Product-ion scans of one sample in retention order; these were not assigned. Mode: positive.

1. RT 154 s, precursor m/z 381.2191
156.077 100
110.070 47
208.107 37
180.111 17
181.097 16
70.066 14
255.147 13
352.202 11
321.187 10
209.092 9
169.134 8
364.234 8
157.083 6
183.150 5
169.097 5
265.134 5
353.195 5
86.097 4

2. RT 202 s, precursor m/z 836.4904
438.232 100
439.239 36
836.481 16
286.173 13
226.115 10
341.184 10
323.167 8
496.316 7
215.138 6
212.140 5
227.106 5

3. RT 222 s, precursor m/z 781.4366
199.144 100
226.118 66
171.149 64
169.133 42
198.124 27
197.126 22
227.103 21
312.231 18
600.274 15
340.185 15
129.101 13
211.145 12
200.145 10
199.112 10
732.403 10
654.849 10
115.084 9
654.599 9

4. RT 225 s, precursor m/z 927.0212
438.235 100
439.237 23
226.118 19
323.170 17
436.254 16
341.183 12
791.446 10
356.192 7
324.170 6
227.105 5
624.368 5
792.441 5
440.240 4
257.124 4
581.307 3
551.316 3
305.163 3
511.282 3

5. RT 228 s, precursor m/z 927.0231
438.234 100
439.237 29
323.172 21
226.118 17
791.433 11
436.251 11
341.178 10
295.179 7
227.100 6
440.245 5
437.260 5
624.366 4
564.287 4
551.312 4
421.212 4
581.315 3
511.285 3

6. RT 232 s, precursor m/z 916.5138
345.176 100
226.118 31
346.179 17
780.425 9
327.165 8
436.256 8
555.314 7
328.151 7
697.372 6
248.123 6
198.122 5
355.233 5
598.302 4
183.148 4
781.426 4
227.120 3
470.243 3
696.411 3

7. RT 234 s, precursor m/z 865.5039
372.187 100
226.118 38
369.192 22
373.191 20
300.169 19
468.261 17
387.202 17
355.162 14
865.501 12
141.101 11
244.128 10
272.177 9
198.122 8
623.369 8
147.075 8
582.325 7
226.155 7
257.121 6

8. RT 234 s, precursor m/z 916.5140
438.234 100
226.118 41
345.177 33
439.237 26
436.256 26
323.168 24
624.374 13
564.276 12
341.179 12
774.416 8
437.259 7
227.120 7
408.264 6
511.286 6
339.169 6
346.181 5
198.123 5
327.162 5

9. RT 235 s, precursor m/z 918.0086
438.235 100
226.117 36
439.238 24
323.170 22
436.255 21
624.370 15
341.181 10
564.279 9
511.286 7
408.259 7
345.175 6
440.245 6
774.411 6
227.117 5
339.163 5
115.085 5
834.512 5
437.255 4

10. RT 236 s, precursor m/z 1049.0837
438.234 100
439.235 21
600.317 14
226.118 10
323.171 10
341.182 8
436.255 8
1035.562 7
440.243 6
1044.589 6
501.258 5
735.907 5
601.320 4
1036.569 4
1045.590 4
257.124 4
572.333 4
825.425 4

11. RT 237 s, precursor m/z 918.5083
438.234 100
226.117 45
439.238 32
323.172 29
436.254 23
564.278 13
624.372 12
341.183 11
440.243 9
408.261 7
227.120 7
240.097 7
511.288 7
345.176 7
453.249 6
115.085 5
324.169 5
774.413 5

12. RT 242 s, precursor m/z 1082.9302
572.327 100
598.324 91
785.444 90
784.943 85
426.233 83
862.476 82
485.235 79
839.953 68
839.448 63
701.379 52
298.179 50
757.921 50
711.405 49
572.827 48
758.426 46
933.513 45
840.452 45
169.133 45

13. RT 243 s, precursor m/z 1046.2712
414.235 100
438.235 58
354.176 43
453.246 41
369.190 38
613.334 36
387.202 34
956.065 31
552.312 30
906.029 28
906.537 27
468.258 25
955.573 24
415.236 24
218.110 23
226.119 23
300.169 21
613.844 21

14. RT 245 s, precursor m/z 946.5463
927.507 100
928.511 61
354.177 58
226.116 42
453.245 39
468.260 36
369.191 34
300.168 31
387.203 30
682.378 30
740.407 28
552.319 28
739.910 26
812.442 23
464.254 19
486.266 16
907.038 16
355.182 16

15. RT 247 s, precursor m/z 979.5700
215.138 100
354.177 39
369.193 29
300.170 27
468.262 27
453.245 26
226.118 24
387.202 24
552.317 18
789.442 17
272.175 16
812.442 15
513.789 15
216.142 14
682.379 12
955.568 11
956.072 11
141.101 10

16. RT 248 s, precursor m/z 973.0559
458.261 100
226.118 40
459.264 25
327.166 14
893.511 13
440.250 10
668.400 9
697.372 8
436.254 8
355.234 8
894.513 6
441.237 5
198.122 4
460.266 4
227.123 4
598.302 4
669.398 4
952.533 4

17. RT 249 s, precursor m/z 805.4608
244.128 100
226.117 19
354.177 17
300.171 14
453.247 13
147.076 13
504.245 13
245.132 12
369.195 10
552.314 9
141.101 8
272.174 7
468.259 7
233.127 6
663.415 6
387.205 6
227.103 5
469.266 4

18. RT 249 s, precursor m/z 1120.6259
784.943 100
862.479 88
785.443 78
572.329 78
426.234 78
199.179 72
598.313 71
895.999 70
896.497 66
814.967 60
785.946 59
814.466 55
1120.629 53
572.832 52
227.173 49
711.404 48
415.255 48
448.236 46

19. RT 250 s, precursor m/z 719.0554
226.118 100
345.177 78
436.252 32
198.122 18
231.114 17
339.200 16
244.164 16
197.125 15
155.117 15
346.179 15
183.150 14
481.267 14
582.365 13
328.147 13
463.251 12
203.119 11
544.789 11
327.159 10

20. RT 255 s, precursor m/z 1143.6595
376.186 100
261.122 61
1143.659 39
233.128 27
377.189 23
552.313 22
955.568 20
956.070 18
475.254 18
354.177 18
453.246 18
468.261 17
906.032 14
369.192 12
906.533 12
387.203 11
300.170 11
956.570 11

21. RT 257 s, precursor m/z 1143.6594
376.186 100
261.123 59
233.128 28
1143.657 27
377.188 20
552.316 18
475.254 16
453.243 16
468.261 16
354.176 15
955.564 14
369.192 13
956.071 13
906.030 12
906.534 11
387.203 10
300.170 10
262.124 9

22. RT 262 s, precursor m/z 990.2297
215.138 100
378.202 23
425.749 15
482.289 10
426.250 10
216.141 10
538.832 8
136.075 8
379.207 7
455.272 7
390.230 7
482.791 6
780.945 5
781.447 5
539.332 4
894.031 4
837.992 4
837.489 3

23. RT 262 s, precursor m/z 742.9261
215.137 100
425.748 48
455.274 38
390.225 32
426.251 31
651.393 27
482.289 23
216.143 21
378.204 15
227.174 14
372.155 13
595.374 12
70.064 12
427.277 12
464.231 11
485.243 11
578.264 11
86.094 11

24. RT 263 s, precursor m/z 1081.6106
425.747 100
482.289 57
426.243 54
572.330 44
390.229 39
862.479 37
538.832 32
784.944 31
455.271 30
572.828 28
482.792 28
785.444 25
205.118 24
280.164 23
169.132 22
729.404 22
539.335 21
780.949 20

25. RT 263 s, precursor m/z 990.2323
215.138 100
378.201 23
425.749 15
216.141 14
482.289 10
538.833 9
455.273 9
136.075 8
426.247 8
379.206 7
390.229 7
780.943 6
781.450 6
464.224 5
740.374 4
691.353 4
482.784 4
577.310 4

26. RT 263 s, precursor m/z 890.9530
358.171 100
226.117 30
359.173 18
341.144 13
261.119 12
846.439 11
471.256 7
847.445 6
198.123 6
244.093 6
636.303 5
120.080 5
578.298 4
465.211 4
473.241 4
318.144 4
227.121 4
243.108 4

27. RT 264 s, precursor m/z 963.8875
376.186 100
261.123 92
233.127 45
354.177 35
226.117 34
215.137 26
438.234 23
377.189 21
323.169 21
890.024 18
116.072 17
453.246 14
906.493 14
282.176 14
889.519 13
552.317 10
339.199 10
475.252 9

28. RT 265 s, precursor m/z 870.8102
376.187 100
261.123 81
233.128 68
354.177 57
226.118 37
453.246 26
552.314 24
377.189 23
279.133 20
116.070 19
510.271 13
243.144 12
234.131 11
411.202 11
355.178 11
429.213 11
262.126 10
475.255 10

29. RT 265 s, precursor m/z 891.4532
358.172 100
226.118 30
359.174 18
341.145 14
261.120 13
846.438 11
198.124 7
636.304 7
471.256 7
847.442 6
120.079 5
318.144 5
473.235 4
465.214 4
244.094 4
437.217 4
243.108 3
578.294 3

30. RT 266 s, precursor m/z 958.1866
438.234 100
323.170 24
226.118 22
439.237 21
436.254 13
511.286 12
624.371 10
341.182 10
697.369 7
440.246 6
598.302 6
481.266 6
470.243 5
327.166 5
324.172 5
946.536 5
625.376 4
101.070 4

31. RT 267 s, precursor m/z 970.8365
438.233 100
323.167 44
226.118 33
397.243 27
325.213 27
481.265 26
116.069 21
899.135 17
341.181 17
744.719 16
212.135 16
439.240 15
269.184 15
697.369 14
877.136 13
101.071 13
463.252 13
744.397 13

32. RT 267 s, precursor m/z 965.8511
438.234 100
226.119 35
439.236 29
323.170 28
760.418 20
759.912 14
481.264 12
376.185 12
436.256 11
325.215 11
697.369 10
101.070 10
598.302 10
511.290 9
397.241 9
341.181 8
257.124 8
463.251 8

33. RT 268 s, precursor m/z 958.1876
438.234 100
226.117 27
323.171 27
439.238 23
436.253 14
511.289 12
341.181 12
624.371 10
440.246 10
481.265 9
598.300 8
697.369 7
327.165 6
470.244 5
324.170 5
834.510 5
101.070 5
397.242 5

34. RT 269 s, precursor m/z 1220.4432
1143.659 100
604.330 69
784.944 63
1144.660 61
785.448 55
171.148 55
862.480 55
426.234 48
199.143 45
604.836 44
572.327 41
816.484 37
572.828 33
703.904 30
261.122 30
703.400 29
1010.583 26
661.377 26

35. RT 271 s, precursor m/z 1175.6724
215.139 100
378.203 39
379.207 14
216.139 12
954.510 10
1010.574 10
759.946 10
604.339 8
691.361 8
199.141 8
169.135 8
703.402 7
1086.613 7
604.828 7
660.884 7
464.224 7
1069.547 6
396.230 6

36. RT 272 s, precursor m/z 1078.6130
572.330 100
438.246 75
862.482 73
417.235 67
280.165 66
426.234 64
572.832 62
205.117 57
473.777 56
772.434 50
784.945 49
729.404 49
530.318 46
785.445 45
298.176 43
197.128 40
863.482 39
136.074 38

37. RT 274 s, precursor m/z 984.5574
215.138 100
378.202 19
216.141 12
438.246 10
417.236 9
473.777 7
136.075 7
530.315 5
772.434 5
772.933 5
381.716 4
379.207 4
464.226 4
86.096 4
417.735 4
577.310 4
474.277 4
707.912 3

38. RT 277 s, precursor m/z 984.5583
215.139 100
378.206 20
216.144 12
136.075 10
438.241 10
211.144 7
762.449 7
169.135 6
485.240 6
530.819 6
354.176 6
244.133 6
341.212 5
473.766 5
261.124 5
854.423 5
417.748 5
300.167 4

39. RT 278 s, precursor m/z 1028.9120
1028.915 100
129.101 44
211.143 38
242.186 36
326.206 34
640.401 29
329.217 29
183.147 18
555.315 14
507.223 14
399.223 14
641.408 13
990.552 13
286.139 13
226.117 13
990.892 13
970.062 12
920.511 12

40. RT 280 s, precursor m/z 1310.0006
215.138 100
378.201 28
216.141 10
379.205 6
956.064 6
453.246 6
468.259 5
906.537 5
954.507 5
438.236 5
955.566 5
136.074 4
387.201 4
854.419 4
261.124 4
906.034 4
300.174 3
369.191 3

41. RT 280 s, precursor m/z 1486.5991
496.313 100
215.138 96
282.181 43
707.411 28
286.175 26
497.315 26
921.543 24
426.233 22
211.143 15
280.164 13
216.140 13
624.372 13
922.546 12
408.223 11
511.286 11
183.148 10
708.412 10
636.371 9

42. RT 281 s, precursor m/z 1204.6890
376.186 100
261.122 59
233.128 34
1051.598 31
226.118 31
511.287 30
624.371 25
377.189 20
1165.677 20
1052.599 17
327.167 17
436.254 17
1165.179 16
475.254 16
354.175 15
552.312 14
323.170 14
1166.179 14

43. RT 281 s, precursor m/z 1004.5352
358.172 100
226.118 26
359.174 22
341.145 11
215.139 10
471.254 10
935.465 8
261.119 7
862.468 6
473.242 6
733.430 6
683.376 5
344.198 5
198.124 5
227.175 4
578.297 4
734.435 4
244.091 4

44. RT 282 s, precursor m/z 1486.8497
496.313 100
215.138 97
282.181 42
286.175 32
921.538 27
497.315 26
426.234 24
707.408 23
211.144 19
624.370 14
183.148 13
410.239 13
511.285 12
922.542 12
283.184 12
280.163 11
216.140 11
408.224 11

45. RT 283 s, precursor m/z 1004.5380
358.171 100
215.138 33
226.118 28
359.174 16
261.120 11
341.146 10
473.241 9
935.464 8
409.241 7
471.255 7
183.149 7
286.174 6
282.181 6
733.429 6
211.143 5
862.469 5
245.127 5
86.096 5

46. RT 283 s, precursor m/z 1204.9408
376.186 100
261.122 56
233.128 32
1051.596 32
511.288 31
624.371 30
226.118 27
327.166 20
1052.599 20
552.313 20
436.253 19
453.242 18
377.189 17
1165.678 16
183.148 16
354.175 16
1165.170 16
475.256 15

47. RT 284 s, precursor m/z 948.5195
286.138 100
268.128 86
381.212 77
948.519 74
399.224 64
371.227 37
211.143 34
326.207 32
507.224 30
185.090 28
382.215 18
226.118 17
287.141 17
157.096 16
845.416 15
183.150 15
363.201 14
110.071 14

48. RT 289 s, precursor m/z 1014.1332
226.118 100
323.170 52
354.177 45
183.148 40
624.371 40
436.255 38
355.234 37
511.288 36
327.164 26
890.022 26
697.370 25
572.325 23
598.308 23
862.478 22
946.536 22
101.070 22
453.245 21
211.143 21

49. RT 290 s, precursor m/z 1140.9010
226.118 100
624.371 75
1051.601 55
511.288 53
323.171 51
436.256 46
355.234 39
183.149 38
572.330 33
327.166 32
1052.602 31
354.176 30
862.483 30
211.143 29
453.243 28
625.375 24
697.370 24
572.829 24

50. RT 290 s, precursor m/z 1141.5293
226.118 100
624.372 67
511.287 62
1051.599 61
323.171 57
436.255 49
355.233 49
327.167 43
183.148 41
1052.606 38
354.177 38
697.374 29
572.329 29
440.251 28
211.144 26
784.945 26
862.483 25
952.530 25

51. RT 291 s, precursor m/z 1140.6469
226.118 100
624.373 69
1051.599 63
511.289 54
183.148 50
323.172 42
436.254 42
327.166 42
354.177 40
355.231 39
1052.606 34
862.478 33
572.331 32
211.143 28
572.833 28
697.368 28
625.379 27
453.245 26

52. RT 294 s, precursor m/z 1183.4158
438.235 100
226.118 34
439.238 24
323.171 18
436.253 13
511.288 12
598.303 11
341.180 10
624.372 9
440.247 9
1059.621 8
470.245 7
183.149 7
211.145 7
327.169 7
339.203 6
488.218 6
410.242 5

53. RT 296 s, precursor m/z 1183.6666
438.234 100
226.119 28
439.241 28
323.171 18
511.288 17
1059.616 11
211.143 10
436.256 10
624.371 10
697.378 9
440.246 9
598.303 8
341.181 8
183.149 7
453.247 7
1060.626 7
198.120 7
437.251 6

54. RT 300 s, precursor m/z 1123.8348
438.234 100
439.238 21
226.117 20
323.172 18
511.287 14
436.254 13
341.182 10
1059.622 9
1060.625 9
598.302 8
440.245 8
640.397 8
624.373 7
183.149 6
342.186 6
211.141 6
327.166 6
242.185 6

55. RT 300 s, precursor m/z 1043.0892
438.236 100
226.118 35
323.174 25
439.238 24
211.142 21
436.259 19
183.148 13
341.179 11
640.389 10
511.289 9
437.253 8
624.374 8
198.120 8
470.249 8
946.532 8
440.253 7
893.489 7
388.165 7

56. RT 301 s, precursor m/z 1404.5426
438.235 100
439.238 23
323.171 13
226.118 8
341.183 6
440.240 6
436.257 5
624.373 5
640.401 4
511.287 4
551.320 4
1059.626 3
1060.623 3
1373.448 2
625.377 2
552.321 2

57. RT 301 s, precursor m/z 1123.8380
438.234 100
439.237 26
226.118 26
323.171 17
436.255 14
640.401 10
1059.623 10
341.181 10
211.144 10
511.290 9
440.244 8
1060.627 7
598.301 7
624.371 7
129.102 7
183.148 6
242.185 5
470.243 5

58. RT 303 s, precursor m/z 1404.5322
438.234 100
439.237 23
323.171 14
226.118 11
436.255 6
624.375 6
341.181 5
640.399 5
551.315 4
440.240 4
1059.618 4
511.288 3
1060.620 3
324.175 3
408.263 2
834.503 2

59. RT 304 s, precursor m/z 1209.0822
438.234 100
439.237 23
226.118 17
323.170 15
436.255 13
1059.620 10
511.288 9
624.372 9
341.181 8
1060.624 7
440.245 6
470.240 6
598.303 5
551.316 4
755.451 4
310.211 4
327.165 4
342.184 4

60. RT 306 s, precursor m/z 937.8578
187.106 100
410.240 28
340.162 19
453.245 16
566.330 15
211.143 14
227.174 12
596.338 11
183.148 11
318.143 11
226.117 11
188.110 10
473.239 9
282.179 9
120.080 8
344.196 8
733.429 8
438.230 8

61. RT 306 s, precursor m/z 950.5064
227.174 100
199.179 67
187.107 51
136.074 50
245.129 41
473.240 41
217.133 37
820.431 29
820.763 28
875.448 25
875.117 25
344.194 24
821.099 23
390.238 21
821.431 20
183.148 17
874.783 17
889.454 17

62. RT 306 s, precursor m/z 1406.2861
596.340 100
410.240 90
187.107 45
597.343 34
1072.607 26
315.166 25
862.471 24
438.234 21
282.181 21
411.244 20
297.155 17
566.330 16
709.427 16
340.161 16
733.429 15
523.322 15
453.245 14
1073.616 13

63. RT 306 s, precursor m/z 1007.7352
438.234 100
226.118 40
439.238 24
323.170 22
203.120 20
183.148 17
436.255 17
211.143 14
341.181 12
624.369 11
155.117 11
598.302 10
511.288 10
440.243 9
197.127 8
101.070 8
231.116 8
310.213 8

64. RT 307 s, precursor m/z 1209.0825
438.235 100
439.237 23
226.118 18
323.172 17
511.286 11
436.256 11
341.181 9
624.372 8
1059.623 8
440.244 7
598.303 7
438.305 5
327.166 5
1060.625 4
183.147 4
551.318 4
310.214 4
197.128 4

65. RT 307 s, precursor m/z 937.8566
187.107 100
410.239 25
340.161 19
566.330 17
453.244 16
211.143 12
282.179 12
596.339 11
473.238 11
318.143 11
227.174 10
183.148 9
188.109 9
120.080 8
226.117 8
199.180 7
411.242 7
437.218 7

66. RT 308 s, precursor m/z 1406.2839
596.340 100
410.239 87
187.107 49
597.343 28
315.164 24
1072.613 22
862.469 21
523.323 20
733.425 18
282.180 17
709.424 17
411.243 16
566.331 15
453.244 15
297.154 15
1073.612 14
340.159 14
211.143 14

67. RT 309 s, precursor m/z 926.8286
227.175 100
199.178 94
136.075 70
245.128 45
217.133 43
851.439 38
473.242 33
851.774 27
344.197 26
797.085 26
851.105 26
390.238 24
852.109 24
227.102 24
86.096 22
797.421 22
796.750 22
183.148 21

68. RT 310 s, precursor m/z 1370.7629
525.304 100
410.239 76
526.307 24
282.181 22
227.102 21
1072.608 21
226.118 20
566.329 20
638.387 19
862.473 18
244.128 18
411.242 17
211.143 16
523.322 16
733.430 14
340.162 14
453.247 13
1073.616 12

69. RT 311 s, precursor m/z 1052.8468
360.196 100
211.143 37
183.148 34
361.200 20
263.140 18
226.116 12
339.205 9
488.258 9
187.107 9
197.127 8
662.429 8
86.095 7
310.208 7
203.122 6
198.122 6
212.149 6
470.245 5
362.195 5

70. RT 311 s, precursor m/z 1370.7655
525.305 100
410.238 75
526.306 34
411.245 23
282.178 21
227.100 20
226.116 20
244.128 17
340.161 17
1072.606 14
638.388 14
566.330 13
1073.615 12
453.243 12
862.484 11
975.566 10
473.245 10
863.476 10

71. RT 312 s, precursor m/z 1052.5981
360.195 100
211.144 48
183.149 44
361.197 20
226.115 15
452.285 14
263.142 13
203.120 13
339.205 12
155.115 11
197.129 11
212.145 11
362.192 9
354.180 8
427.237 8
245.130 8
310.219 8
421.286 8

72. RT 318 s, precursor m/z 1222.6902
229.154 100
453.246 30
340.162 28
342.238 24
566.333 24
226.118 17
733.426 17
230.156 13
1051.572 12
1072.606 12
473.243 11
794.477 10
862.463 10
1073.616 10
567.327 9
1052.079 9
863.474 9
312.164 8

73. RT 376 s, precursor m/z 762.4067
516.306 100
517.312 30
546.320 17
152.070 16
220.036 12
276.062 11
564.331 11
518.312 10
188.091 9
122.058 8
726.385 7
184.072 7
438.299 6
565.325 5
140.067 4
350.144 4
170.079 4
306.073 4

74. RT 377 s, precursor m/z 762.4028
516.308 100
517.309 23
152.071 16
220.035 11
276.060 11
518.317 9
140.070 7
184.073 7
122.060 6
546.316 6
188.091 5
438.293 5

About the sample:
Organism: Homo sapiens
MS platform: maXis
Study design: Human breast milk from mothers of late preterm infants was profiled by untargeted metabolomics.
Preparation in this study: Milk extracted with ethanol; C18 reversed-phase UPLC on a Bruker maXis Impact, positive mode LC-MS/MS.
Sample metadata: extract: ethanol; clinical group: healthy; material: breast milk; method: C18 RP-UPLC, positive mode, Bruker maXis Impact
